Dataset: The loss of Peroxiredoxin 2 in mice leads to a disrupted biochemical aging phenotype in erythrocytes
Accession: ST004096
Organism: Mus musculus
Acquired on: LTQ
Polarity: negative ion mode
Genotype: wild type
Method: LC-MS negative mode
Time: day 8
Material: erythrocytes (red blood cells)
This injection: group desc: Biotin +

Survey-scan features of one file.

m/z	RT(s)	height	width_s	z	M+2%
540.7	250	1.0e3	7	-	-
394.8	250	1.0e3	5	-	-
313.0	251	6.8e3	4	1	27
409.5	251	1.8e3	4	-	-
300.6	251	1.3e3	6	-	-
286.3	251	1.3e3	5	-	-
617.8	251	1.2e3	2	-	-
367.6	251	1.2e3	10	-	-
655.1	251	1.1e3	9	-	-
341.1	251	1.0e3	9	-	-
578.9	251	9.9e2	4	-	-
312.2	251	1.9e3	4	-	-
387.0	251	1.7e3	5	-	-
454.3	251	1.6e3	7	-	-
206.3	251	1.6e3	3	-	-
564.7	251	1.3e3	2	-	-
478.3	251	1.2e3	5	-	-
419.1	251	1.2e3	2	-	-
458.2	252	1.4e3	7	-	-
451.4	252	1.3e3	4	-	-
514.6	252	1.3e3	2	-	-
500.5	252	1.0e3	8	-	-
392.1	252	9.7e2	8	-	-
373.7	252	1.7e3	6	-	-
476.1	252	1.6e3	5	-	-
246.8	252	1.5e3	5	-	-
415.2	252	1.3e3	6	-	-
345.0	252	1.3e3	7	-	-
246.1	252	1.3e3	4	-	-
359.0	252	1.2e3	3	-	-
629.3	252	1.2e3	3	-	-
406.0	252	1.2e3	4	-	-
498.5	252	1.1e3	6	-	-
357.6	252	1.0e3	14	-	-
272.6	253	1.7e3	3	-	-
471.8	253	1.0e3	2	-	-
462.3	253	9.8e2	4	-	-
275.0	253	2.1e3	12	-	-
484.7	253	1.5e3	6	-	-
327.2	253	1.4e3	11	-	-
